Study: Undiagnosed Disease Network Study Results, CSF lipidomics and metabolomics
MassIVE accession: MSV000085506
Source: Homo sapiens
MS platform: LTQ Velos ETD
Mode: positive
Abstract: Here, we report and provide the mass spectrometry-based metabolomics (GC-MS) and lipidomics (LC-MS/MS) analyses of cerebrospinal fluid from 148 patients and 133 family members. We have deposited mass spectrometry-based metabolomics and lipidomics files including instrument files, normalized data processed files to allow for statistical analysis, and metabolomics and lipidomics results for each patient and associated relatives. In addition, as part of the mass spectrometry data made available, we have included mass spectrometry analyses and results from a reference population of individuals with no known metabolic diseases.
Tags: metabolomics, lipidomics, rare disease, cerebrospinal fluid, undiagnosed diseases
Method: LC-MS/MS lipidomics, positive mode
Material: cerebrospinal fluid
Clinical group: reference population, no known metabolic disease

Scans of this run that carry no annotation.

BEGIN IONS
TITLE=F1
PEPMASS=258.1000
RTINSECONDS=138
104.0772 999
112.0545 28
125.0892 23
126.0716 33
215.2752 32
239.1091 28
240.0889 97
241.1002 156
END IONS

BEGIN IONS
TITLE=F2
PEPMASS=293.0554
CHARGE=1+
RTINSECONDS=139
197.0020 384
215.0380 988
242.9482 134
260.9925 999
275.0011 583
END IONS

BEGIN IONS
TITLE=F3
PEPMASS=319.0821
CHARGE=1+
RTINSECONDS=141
163.1747 178
259.1378 347
272.3300 251
273.2968 192
276.2251 156
283.1498 847
287.0651 187
300.1605 268
301.1522 999
302.2411 509
END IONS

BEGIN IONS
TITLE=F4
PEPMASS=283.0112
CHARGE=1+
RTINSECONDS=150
89.0458 813
133.0913 966
166.1005 136
177.0486 999
195.1283 149
221.1926 107
223.0124 517
239.1988 141
265.2931 366
266.1463 127
END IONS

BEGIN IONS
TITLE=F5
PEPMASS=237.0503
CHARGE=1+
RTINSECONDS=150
104.1088 138
119.1050 183
141.1002 67
163.1761 85
173.1985 94
177.1183 120
179.1719 170
205.0431 999
219.0606 646
220.1177 73
END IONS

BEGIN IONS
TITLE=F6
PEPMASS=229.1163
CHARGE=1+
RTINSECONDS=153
147.0246 275
154.0485 635
165.0446 471
169.0597 286
186.1715 564
193.1332 128
197.1295 999
210.1417 130
211.1877 630
212.1018 307
END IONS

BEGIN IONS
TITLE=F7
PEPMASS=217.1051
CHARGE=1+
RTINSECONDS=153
111.0341 118
135.0289 81
153.0927 383
155.1667 558
173.0861 450
181.1610 86
184.1227 92
185.1521 164
199.0232 999
200.1013 108
END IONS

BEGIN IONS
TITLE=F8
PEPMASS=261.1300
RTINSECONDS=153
99.0554 5
143.0819 12
165.0314 12
165.0637 68
183.0421 76
197.1283 6
201.0405 24
225.0964 244
229.0030 67
261.1310 999
END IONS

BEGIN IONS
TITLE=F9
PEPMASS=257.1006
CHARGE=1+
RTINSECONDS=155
138.0563 96
155.0521 318
159.0942 538
175.0522 189
182.1733 92
193.1691 83
197.0759 102
225.1748 119
239.0436 194
257.0968 999
END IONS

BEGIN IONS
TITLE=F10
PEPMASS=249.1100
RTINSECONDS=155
136.0484 630
184.0731 21
189.0752 49
191.0685 36
217.0820 37
231.1001 14
231.1383 14
249.1070 999
END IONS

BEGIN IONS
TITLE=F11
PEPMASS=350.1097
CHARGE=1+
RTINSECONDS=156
136.1073 134
192.1555 74
209.1327 84
210.1130 883
211.2059 80
237.0389 999
303.3361 85
304.3168 105
331.3295 274
332.3205 283
END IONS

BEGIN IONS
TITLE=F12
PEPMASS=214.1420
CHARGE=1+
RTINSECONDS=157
151.0892 999
167.1057 31
171.1599 29
186.1945 43
195.2411 40
196.1408 124
197.1186 47
END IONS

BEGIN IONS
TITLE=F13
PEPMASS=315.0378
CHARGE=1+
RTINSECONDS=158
138.0593 114
155.0020 69
156.0080 55
169.1792 107
170.1047 221
213.1392 69
219.1012 66
255.1984 45
282.9937 999
297.2340 80
END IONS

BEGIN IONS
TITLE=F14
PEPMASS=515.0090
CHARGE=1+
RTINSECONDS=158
104.9924 342
186.9958 999
268.9993 501
END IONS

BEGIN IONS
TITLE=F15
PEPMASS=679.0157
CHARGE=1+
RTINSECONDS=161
104.9923 109
186.9959 479
268.9993 999
END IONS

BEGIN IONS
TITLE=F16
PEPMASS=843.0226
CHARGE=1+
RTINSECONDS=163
514.8774 177
596.9176 58
678.3277 134
678.9810 999
760.9199 427
END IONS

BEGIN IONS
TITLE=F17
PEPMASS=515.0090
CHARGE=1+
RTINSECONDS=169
104.9924 346
128.9538 37
186.9959 999
268.9993 455
END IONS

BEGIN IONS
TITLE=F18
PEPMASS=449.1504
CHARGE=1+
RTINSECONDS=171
128.9538 22
260.9930 87
337.0247 539
393.0875 999
449.1466 132
END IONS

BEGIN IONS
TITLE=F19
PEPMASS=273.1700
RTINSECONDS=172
114.0663 5
133.0835 117
153.0551 5
191.1073 13
209.1179 21
273.1681 999
END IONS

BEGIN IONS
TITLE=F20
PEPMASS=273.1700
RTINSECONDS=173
114.1478 55
133.0392 999
171.0837 75
191.1288 104
209.0780 543
227.2622 299
241.0003 223
245.0946 65
255.2130 752
256.1035 96
END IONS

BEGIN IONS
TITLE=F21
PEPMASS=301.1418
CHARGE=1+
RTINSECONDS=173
197.1163 137
215.0999 189
241.0700 306
255.2936 231
259.1945 141
265.2084 219
269.2081 393
273.1507 157
283.1341 999
284.1774 190
END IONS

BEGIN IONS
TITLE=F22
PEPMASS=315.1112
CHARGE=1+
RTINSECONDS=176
187.0882 149
209.1220 62
227.0735 75
255.1541 249
269.2948 138
273.1919 74
283.0918 999
287.2336 66
297.0915 485
297.9694 98
END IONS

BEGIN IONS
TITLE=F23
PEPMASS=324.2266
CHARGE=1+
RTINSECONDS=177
210.1344 36
212.1893 117
249.2010 999
254.0994 204
256.2047 39
280.2668 31
291.1143 28
292.2073 57
306.1075 144
307.2086 140
END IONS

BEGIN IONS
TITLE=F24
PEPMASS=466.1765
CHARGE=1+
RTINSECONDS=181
337.0246 233
393.0872 999
449.1501 93
END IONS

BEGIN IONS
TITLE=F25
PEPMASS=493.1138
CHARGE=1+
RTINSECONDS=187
373.1180 141
419.2200 129
433.0673 562
434.3363 178
435.3534 227
457.3053 158
461.4053 242
474.4985 290
475.2404 999
476.2876 234
END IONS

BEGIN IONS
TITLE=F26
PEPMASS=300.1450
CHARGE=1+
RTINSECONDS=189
99.0194 221
240.1754 176
241.1870 383
242.2298 83
254.1974 86
265.1716 86
268.2051 224
272.2161 107
282.0514 478
283.0930 999
END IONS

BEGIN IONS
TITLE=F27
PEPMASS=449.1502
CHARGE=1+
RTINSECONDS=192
260.9930 123
337.0244 606
393.0871 999
END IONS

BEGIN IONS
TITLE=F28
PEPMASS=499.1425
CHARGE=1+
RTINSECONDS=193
189.0315 215
198.9926 174
213.0084 79
245.0943 294
331.0864 23
387.0167 298
443.0793 999
499.1420 88
END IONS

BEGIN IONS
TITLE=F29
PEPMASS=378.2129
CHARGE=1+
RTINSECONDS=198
97.0648 394
99.0441 999
113.0597 573
115.0755 417
121.1020 555
178.1314 398
206.1555 385
277.3121 312
360.1775 298
END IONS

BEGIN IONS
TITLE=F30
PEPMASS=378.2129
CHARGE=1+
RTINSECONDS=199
97.0814 199
301.2391 249
315.1556 170
318.1228 173
335.1409 204
342.3984 156
343.2461 223
346.3549 395
360.1287 999
361.1053 779
END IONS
